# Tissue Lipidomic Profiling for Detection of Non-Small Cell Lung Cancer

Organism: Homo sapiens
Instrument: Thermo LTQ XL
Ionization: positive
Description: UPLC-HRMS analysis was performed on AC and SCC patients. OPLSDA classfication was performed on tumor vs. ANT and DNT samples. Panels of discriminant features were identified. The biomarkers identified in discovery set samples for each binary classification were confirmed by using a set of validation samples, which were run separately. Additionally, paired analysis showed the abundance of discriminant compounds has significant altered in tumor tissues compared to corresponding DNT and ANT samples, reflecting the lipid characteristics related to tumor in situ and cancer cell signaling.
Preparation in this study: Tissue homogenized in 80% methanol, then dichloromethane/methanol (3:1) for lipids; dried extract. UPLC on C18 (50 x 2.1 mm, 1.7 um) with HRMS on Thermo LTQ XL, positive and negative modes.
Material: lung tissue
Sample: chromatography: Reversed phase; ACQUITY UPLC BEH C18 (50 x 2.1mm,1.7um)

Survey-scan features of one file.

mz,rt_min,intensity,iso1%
915.816,15.83,8.8e6,-
895.714,15.83,7.0e6,66
100.199,15.83,5.4e6,-
981.787,15.83,2.9e6,78
997.761,15.83,1.8e6,51
561.524,15.83,1.3e6,-
535.509,15.83,1.1e6,-
891.739,15.83,1.0e6,-
984.839,15.83,9.6e5,-
218.693,15.83,9.4e5,-
918.758,15.83,7.5e5,-
286.310,15.83,6.5e5,-
108.535,15.85,2.4e6,-
103.089,15.85,2.0e6,-
108.647,15.85,1.7e6,-
1017.861,15.85,1.4e6,97
1080.882,15.85,1.1e6,74
327.078,15.85,7.6e5,-
1066.923,15.85,7.4e5,-
136.087,15.85,6.8e5,-
587.540,15.85,6.4e5,-
256.263,15.85,6.2e5,-
744.664,15.87,1.6e6,63
1055.870,15.87,1.2e6,-
195.123,15.87,8.7e5,-
958.824,15.89,4.7e6,68
486.390,15.89,5.5e5,-
1008.805,15.89,5.2e5,-
102.978,15.91,5.9e6,-
105.869,15.91,3.1e6,-
100.311,15.91,1.8e6,-
841.725,15.91,1.8e6,-
162.149,15.91,5.5e5,-
103.201,15.93,1.4e6,-
816.708,15.93,1.2e6,56
537.489,15.93,1.2e6,-
913.759,15.93,1.1e6,-
563.504,15.93,8.7e5,-
589.518,15.93,8.6e5,-
844.775,15.93,7.6e5,-
764.574,15.93,7.4e5,-
186.044,15.93,6.5e5,-
187.108,15.93,5.7e5,-
350.342,15.93,5.5e5,-
102.092,15.95,6.4e6,-
957.786,15.95,5.2e6,57
973.759,15.95,2.6e6,50
105.980,15.95,2.3e6,-
867.739,15.95,2.2e6,-
1056.882,15.95,1.8e6,73
893.754,15.95,9.6e5,-
857.698,15.95,9.5e5,-
869.743,15.95,9.4e5,-
738.624,15.95,8.9e5,-
939.774,15.95,7.9e5,-
106.092,15.95,7.6e5,-
871.794,15.95,7.1e5,-
833.778,15.95,6.7e5,-
734.568,15.95,6.7e5,-
631.621,15.95,6.5e5,-
843.727,15.95,6.5e5,-
100.977,15.95,5.2e5,-
223.118,15.95,5.2e5,-
102.978,15.97,7.2e6,-
967.844,15.97,6.0e6,86
947.744,15.97,5.1e6,68
103.090,15.97,5.0e6,-
1030.869,15.97,4.9e6,77
994.877,15.97,2.8e6,63
993.861,15.97,2.4e6,-
983.802,15.97,1.7e6,67
887.744,15.97,1.5e6,53
100.197,15.97,1.2e6,-
790.559,15.97,8.0e5,-
1021.894,15.97,7.5e5,-
108.871,15.97,7.3e5,-
736.542,15.97,6.9e5,-
100.088,15.99,9.0e6,-
921.729,15.99,6.0e6,70
960.836,15.99,4.7e6,65
1019.876,15.99,9.7e5,-
108.759,15.99,9.5e5,-
100.638,15.99,7.1e5,-
1082.892,15.99,6.9e5,-
101.645,15.99,5.6e5,-
267.196,15.99,5.2e5,-
723.510,16.01,1.5e6,-
102.976,16.01,1.3e6,-
544.340,16.01,7.0e5,-
886.857,16.01,5.7e5,-
100.423,16.03,3.2e6,-
1079.945,16.03,1.2e6,59
225.197,16.03,7.2e5,-
1009.815,16.03,6.2e5,-
118.123,16.03,6.1e5,-
103.868,16.03,5.9e5,-
214.180,16.03,5.1e5,-
923.743,16.04,4.5e6,-
613.556,16.04,1.1e6,-
1019.951,16.04,1.0e6,-
667.621,16.04,7.3e5,-
298.274,16.04,7.0e5,-
284.295,16.04,6.8e5,-
603.535,16.06,8.0e6,42
871.714,16.06,7.3e6,62
100.312,16.06,6.3e6,-
845.699,16.06,5.4e6,56
668.633,16.06,4.1e6,51
694.648,16.06,1.8e6,-
386.378,16.06,1.4e6,-
161.132,16.06,1.3e6,-
219.197,16.06,1.0e6,-
133.101,16.06,9.4e5,-
212.693,16.06,8.9e5,-
135.117,16.06,8.7e5,-
611.540,16.06,8.6e5,-
693.636,16.06,8.6e5,-
206.190,16.06,6.6e5,-
212.944,16.06,6.3e5,-
239.149,16.06,5.6e5,-
917.830,16.08,7.8e6,80
897.729,16.08,6.8e6,64
889.760,16.08,2.1e6,42
867.777,16.08,1.3e6,63
986.852,16.08,1.2e6,89
103.313,16.08,1.1e6,-
537.524,16.10,3.7e6,40
563.540,16.10,3.1e6,42
924.748,16.10,2.4e6,-
724.526,16.10,1.2e6,-
140.068,16.10,8.0e5,-
287.237,16.10,5.1e5,-
943.847,16.12,5.2e6,79
863.745,16.12,2.2e6,51
103.202,16.12,2.2e6,-
720.663,16.12,1.4e6,55
585.524,16.12,1.2e6,-
841.763,16.12,1.2e6,-
896.807,16.12,1.0e6,-
714.617,16.12,7.1e5,-
746.680,16.14,4.7e6,55
502.292,16.14,2.9e6,27
832.775,16.14,1.2e6,-
870.791,16.14,9.3e5,-
919.769,16.14,9.2e5,-
144.175,16.14,5.4e5,-
914.888,16.14,5.1e5,-
106.093,16.16,1.5e6,-
106.204,16.16,1.1e6,-
444.406,16.16,9.1e5,-
319.284,16.16,6.2e5,-
103.202,16.18,3.0e6,-
103.314,16.18,2.1e6,-
561.524,16.18,1.1e6,-
782.759,16.18,1.0e6,-
1057.893,16.18,8.4e5,-
834.790,16.20,4.8e6,57
860.803,16.20,4.6e6,46
808.775,16.20,2.7e6,69
565.519,16.20,1.0e6,-
859.715,16.20,8.2e5,-
738.623,16.20,8.1e5,-
772.696,16.20,7.6e5,-
587.540,16.20,7.3e5,-
839.747,16.20,7.0e5,-
911.745,16.20,6.3e5,-
631.621,16.20,5.3e5,-
916.831,16.22,7.8e6,-
936.836,16.22,4.9e6,61
962.853,16.22,4.3e6,63
959.802,16.22,4.0e6,66
869.755,16.22,2.5e6,-
843.740,16.22,2.5e6,-
895.770,16.22,1.8e6,-
950.764,16.22,1.7e6,-
975.776,16.22,1.5e6,81
985.818,16.22,1.5e6,-
1058.902,16.22,1.5e6,78
988.868,16.22,1.4e6,78
898.823,16.22,9.5e5,90
885.730,16.22,7.8e5,-
108.983,16.22,6.6e5,-
813.730,16.22,5.8e5,-
1006.877,16.24,8.0e6,68
995.878,16.24,1.7e6,-
872.806,16.24,1.4e6,66
933.787,16.26,7.1e6,64
1032.891,16.26,4.0e6,70
1011.834,16.26,8.7e5,-
1018.877,16.26,8.0e5,-
1001.791,16.26,6.8e5,-
1023.910,16.26,6.0e5,-
765.642,16.26,5.8e5,-
949.759,16.28,2.8e6,-
915.775,16.28,1.3e6,65
790.559,16.28,9.7e5,-
526.293,16.28,5.7e5,-
223.118,16.28,5.4e5,-
633.637,16.28,5.1e5,-
100.535,16.30,2.2e6,-
